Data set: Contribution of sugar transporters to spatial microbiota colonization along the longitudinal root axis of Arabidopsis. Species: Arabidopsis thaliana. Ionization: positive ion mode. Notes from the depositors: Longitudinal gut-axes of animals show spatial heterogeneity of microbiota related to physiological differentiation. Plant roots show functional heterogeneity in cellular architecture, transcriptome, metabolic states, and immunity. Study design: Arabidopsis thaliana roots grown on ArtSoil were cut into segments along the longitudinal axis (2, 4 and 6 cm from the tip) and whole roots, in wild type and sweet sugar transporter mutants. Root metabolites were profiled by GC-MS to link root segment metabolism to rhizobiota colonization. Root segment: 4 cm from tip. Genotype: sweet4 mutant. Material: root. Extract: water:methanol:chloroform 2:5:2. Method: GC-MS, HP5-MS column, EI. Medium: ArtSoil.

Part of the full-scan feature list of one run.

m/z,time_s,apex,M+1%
97.0,608,2.3e3,-
88.0,608,1.7e3,-
159.0,608,1.5e3,-
229.0,609,2.0e3,-
219.0,609,2.1e3,-
66.9,610,1.5e3,-
128.0,610,1.9e3,-
114.1,610,6.8e3,-
189.0,611,1.5e3,-
373.1,612,7.1e3,31
61.0,612,2.3e3,-
140.0,612,1.3e3,-
185.1,613,2.2e3,-
116.1,613,1.1e4,-
129.0,613,3.1e3,-
144.0,613,2.4e3,-
202.0,613,2.2e3,-
220.0,613,1.8e3,-
262.0,613,1.5e3,23
245.0,613,5.6e3,19
118.0,613,2.5e3,-
100.0,613,2.5e3,-
119.0,613,1.9e3,-
159.0,613,1.7e3,-
234.0,613,3.1e3,19
102.0,614,3.5e3,-
125.0,614,1.8e3,-
89.0,614,1.6e3,-
218.1,615,1.8e3,-
228.0,616,3.1e3,21
217.0,616,1.3e3,-
86.0,617,1.9e3,-
146.1,617,1.9e3,-
174.1,617,8.1e3,-
290.1,617,2.9e3,30
248.1,617,7.6e3,-
249.1,617,2.3e3,-
175.0,617,2.1e3,-
257.0,619,1.7e3,-
185.1,619,2.1e3,-
113.0,619,1.4e3,-
129.1,620,2.5e3,-
182.0,622,1.3e3,-
350.1,622,1.9e3,30
142.0,622,2.2e3,-
129.0,623,3.7e3,-
185.1,623,1.7e3,-
70.1,624,3.1e3,-
201.0,624,1.5e3,-
257.0,626,3.9e3,-
142.0,627,3.7e3,-
258.0,628,2.0e3,-
191.0,629,1.4e3,-
154.9,629,1.3e3,-
156.0,630,1.8e3,-
132.0,631,3.7e3,-
129.0,631,3.2e3,-
83.0,631,1.8e3,-
185.0,631,1.4e3,-
117.0,631,7.4e3,-
229.1,631,7.3e3,18
145.0,631,1.3e3,-
67.0,631,1.6e3,-
201.0,631,1.5e3,24
218.1,632,2.0e3,-
142.0,632,3.5e3,-
115.0,634,2.3e3,-
103.0,634,4.1e3,-
116.0,634,1.9e3,-
283.1,634,5.7e3,29
171.0,634,1.8e3,-
102.0,634,1.6e3,-
224.1,634,9.0e3,18
352.1,634,2.9e3,17
337.1,634,2.8e3,29
82.0,634,2.0e3,-
83.1,634,2.0e3,-
88.0,634,1.5e3,-
195.0,634,1.4e3,-
282.0,634,1.4e3,-
111.0,634,2.3e3,-
129.0,635,7.9e3,-
157.0,635,5.2e3,16
70.0,635,2.5e3,-
211.0,635,1.3e3,-
252.0,636,3.6e3,-
209.0,636,2.8e3,22
128.0,636,1.8e3,-
174.0,638,1.3e3,-
221.0,638,1.6e3,-
262.0,638,1.4e3,-
350.1,638,8.8e3,36
142.0,639,1.7e3,-
144.0,639,1.6e3,-
83.0,642,1.3e3,-
141.0,642,1.5e3,-
255.0,643,5.4e3,30
72.0,643,5.2e3,-
71.1,643,4.5e3,-
139.0,647,3.1e3,-
229.1,647,2.3e3,-
179.0,647,3.8e3,16
211.0,647,3.9e3,21
253.0,648,2.5e3,-
142.0,649,5.3e3,-
206.1,649,4.4e3,-
337.1,649,2.1e3,28
100.0,649,2.3e3,-
352.1,649,1.7e3,33
283.1,650,2.8e3,27
243.0,650,1.3e3,-
97.0,652,1.7e3,-
341.0,653,3.8e3,-
399.0,653,2.4e3,37
417.0,653,1.7e3,37
326.9,654,7.4e3,35
415.0,654,5.6e3,40
503.1,654,3.8e3,-
342.0,654,1.5e3,-
504.1,654,2.8e3,52
271.0,654,6.5e3,23
199.0,654,1.4e3,-
98.0,654,2.5e3,-
70.0,655,2.3e3,-
99.0,655,1.9e3,-
192.0,655,4.4e3,-
71.1,655,4.1e3,-
102.0,655,2.3e3,-
61.0,655,1.8e3,-
222.0,655,1.6e3,-
145.0,655,1.5e3,-
307.1,655,1.0e4,31
217.1,655,1.0e4,22
265.1,655,1.0e4,28
117.0,655,9.8e3,-
171.0,655,8.6e3,19
263.1,655,7.9e3,-
72.1,655,6.7e3,-
143.0,655,5.2e3,-
221.0,655,4.8e3,-
264.1,655,3.0e3,-
135.0,655,2.9e3,-
203.0,655,2.6e3,-
85.0,655,2.4e3,-
163.0,655,2.1e3,-
204.0,655,1.4e3,-
306.1,655,5.1e3,-
319.0,655,4.7e3,34
305.1,655,3.2e3,-
116.0,655,2.7e3,-
115.0,655,2.3e3,-
193.0,655,1.9e3,-
207.9,655,1.6e3,-
119.0,656,2.4e3,-
118.0,656,1.8e3,-
141.0,656,1.3e3,-
84.0,657,5.1e3,-
209.0,657,1.6e3,-
129.0,658,3.0e3,-
243.0,658,1.7e3,-
179.1,659,1.5e3,22
99.1,660,3.8e3,-
67.0,660,2.6e3,-
81.0,660,1.5e3,-
97.1,660,4.7e3,-
123.1,660,2.4e3,-
109.0,660,1.8e3,-
88.0,661,3.4e3,-
86.0,661,2.5e3,-
200.1,661,2.3e3,-
89.0,661,2.1e3,-
103.0,661,8.7e3,-
101.0,661,7.2e3,-
146.0,661,3.4e3,-
191.0,661,2.1e3,-
172.0,661,1.8e3,-
161.1,662,8.2e3,20
115.1,662,7.2e3,-
100.0,662,6.9e3,-
128.0,662,5.3e3,-
70.0,662,2.1e3,-
102.0,662,2.0e3,-
275.0,662,1.9e3,31
176.1,662,1.6e3,-
201.0,662,1.4e3,-
243.1,662,7.5e3,28
111.0,662,4.0e3,-
83.0,662,2.0e3,-
158.9,662,1.5e3,-
185.0,662,1.4e3,-
157.9,662,1.3e3,-
141.0,662,3.0e3,-
145.0,662,2.0e3,-
217.0,662,1.3e3,-
114.0,663,1.7e3,-
227.1,663,2.3e3,-
221.0,663,3.4e3,-
341.0,664,1.6e3,-
105.0,666,2.3e3,-
71.1,666,5.5e3,-
138.0,666,1.5e3,-
187.1,666,1.4e3,-
96.1,667,1.1e4,-
72.1,667,1.0e4,-
113.1,667,9.1e3,-
132.0,667,8.9e3,-
201.1,667,8.5e3,19
173.1,667,7.4e3,-
121.1,667,7.2e3,13
95.1,667,6.9e3,-
70.1,667,6.7e3,-
87.0,667,5.8e3,-
116.0,667,4.5e3,-
115.0,667,4.3e3,-
137.1,667,4.3e3,-
185.1,667,4.0e3,19
61.0,667,3.9e3,12
172.0,667,3.4e3,-
67.0,667,3.3e3,-
110.0,667,3.1e3,-
101.0,667,2.9e3,-
81.1,667,2.8e3,-
93.0,667,2.8e3,-
171.1,667,2.7e3,-
91.0,667,2.5e3,-
89.0,667,2.3e3,-
227.1,667,2.0e3,-
100.0,667,1.9e3,-
88.0,667,1.6e3,-
199.0,667,1.6e3,-
138.2,667,1.3e3,-
146.0,667,2.7e3,-
228.1,667,1.8e3,-
124.1,667,1.5e3,-
170.1,667,1.3e3,-
68.0,667,1.3e3,-
82.1,667,2.7e3,-
207.9,667,2.4e3,-
114.0,667,1.6e3,-
191.0,668,5.2e3,24
174.1,669,7.0e3,-
142.0,669,2.3e3,-
175.0,669,1.9e3,-
267.0,669,2.9e3,-
349.1,669,2.8e3,25
369.2,669,2.6e3,31
205.0,669,1.8e3,-
217.1,670,2.4e3,-
341.0,670,1.5e3,-
221.0,671,3.8e3,26
114.0,672,2.8e3,-
176.1,674,1.2e4,20
317.0,674,1.4e3,-
128.0,674,5.8e3,-
208.0,674,2.2e3,-
348.1,674,2.0e3,-
132.0,674,5.1e3,-
190.1,674,4.0e3,-
143.0,674,3.3e3,-
98.0,674,2.3e3,-
144.0,674,2.1e3,-
222.0,674,1.3e3,-
161.0,674,1.3e3,-
189.1,675,8.1e3,-
72.1,675,7.5e3,-
142.0,675,6.0e3,-
115.0,675,5.0e3,-
244.0,675,4.4e3,-
245.0,675,4.4e3,-
221.1,675,3.9e3,-
160.0,675,3.1e3,-
205.0,675,3.1e3,-
116.0,675,3.1e3,-
191.0,675,2.7e3,-
246.1,675,2.1e3,-
164.0,675,1.7e3,-
292.1,675,8.1e3,31
334.1,675,8.0e3,28
70.0,675,6.7e3,-
163.1,675,6.5e3,-
103.0,675,5.1e3,-
172.0,675,4.8e3,-
349.1,675,4.3e3,35
129.0,675,3.2e3,-
173.0,675,1.8e3,-
99.1,675,2.6e3,-
114.0,675,1.8e3,-
86.0,675,3.4e3,-
154.0,676,3.1e3,-
93.3,676,1.8e3,-
121.5,676,7.7e3,-
214.0,676,3.0e3,-
228.1,676,2.7e3,-
112.0,676,2.4e3,-
107.8,676,1.6e3,-
140.0,676,5.6e3,-
82.0,676,2.6e3,-
93.9,676,2.3e3,-
273.0,676,2.0e3,-
96.1,676,7.3e3,-
61.0,676,6.9e3,-
97.0,676,2.7e3,-
141.0,676,1.9e3,-
95.0,676,1.5e3,-
124.0,676,1.4e3,-
83.0,676,3.2e3,-
171.0,676,2.8e3,-
237.1,676,2.2e3,-
170.0,676,2.0e3,-
283.0,676,1.5e3,-
107.9,676,1.4e3,-
276.1,677,3.6e3,-
159.0,677,2.4e3,-
254.1,677,1.6e3,-
201.0,677,1.4e3,-
186.0,677,4.7e3,16
297.1,677,2.1e3,33
224.0,677,1.6e3,-
198.1,677,1.4e3,-
232.1,679,3.8e3,-
130.0,679,1.0e4,-
217.1,679,3.4e3,-
102.0,679,2.8e3,-
221.0,679,2.2e3,24
218.0,679,1.7e3,-
200.0,679,1.6e3,-
216.1,680,1.2e4,-
143.0,680,1.1e4,-
172.0,680,9.2e3,-
87.0,680,3.2e3,-
214.0,680,2.9e3,-
101.0,680,2.8e3,-
128.0,680,2.2e3,-
187.1,680,1.4e3,-
100.0,680,1.2e4,-
142.0,680,8.7e3,-
133.0,680,8.6e3,-
146.1,680,5.8e3,-
144.3,680,4.9e3,-
114.0,680,2.9e3,-
219.0,680,1.8e3,-
88.0,680,1.6e3,-
112.0,680,1.4e3,-
68.0,680,2.2e3,-
144.0,683,3.4e3,-
82.0,683,1.7e3,-
139.1,683,1.2e4,16
110.0,683,3.0e3,-
252.0,683,2.7e3,-
67.0,683,2.1e3,-
145.0,683,2.1e3,-
257.1,683,1.9e3,-
123.0,683,1.4e3,-
109.1,683,1.0e4,-
132.0,683,9.0e3,-
216.1,683,8.8e3,-
96.1,683,5.2e3,-
95.1,683,4.2e3,-
116.0,683,3.8e3,-
129.0,683,3.7e3,-
121.0,683,2.1e3,-
228.1,683,2.0e3,-
81.0,683,1.9e3,-
125.0,683,1.4e3,-
215.1,683,5.9e3,-
217.1,683,5.0e3,24
201.1,683,4.8e3,17
87.0,683,4.3e3,-
85.1,683,4.0e3,-
185.0,683,2.1e3,-
199.0,684,2.2e3,-
171.0,684,7.9e3,-
100.0,684,3.9e3,-
172.0,684,2.2e3,-
329.1,684,2.1e3,32
206.0,684,1.4e3,-
107.0,687,6.0e3,-
221.0,688,3.0e3,-
278.2,688,1.0e4,27
243.2,688,2.8e3,23
120.0,688,2.1e3,-
342.1,690,1.0e4,35
327.1,690,2.5e3,27
211.0,691,2.0e3,-
221.0,692,1.4e3,-
292.1,692,5.7e3,27
217.1,692,3.1e3,-
205.0,692,3.0e3,23
220.0,692,3.0e3,-
201.0,692,1.5e3,-
160.1,692,1.5e3,-
83.1,693,5.2e3,-
231.1,693,2.9e3,-
317.1,693,2.0e3,-
191.0,693,3.7e3,-
232.0,693,1.3e3,-
220.1,696,6.9e3,-
218.1,696,5.9e3,-
243.1,696,3.0e3,-
355.0,697,6.1e3,31
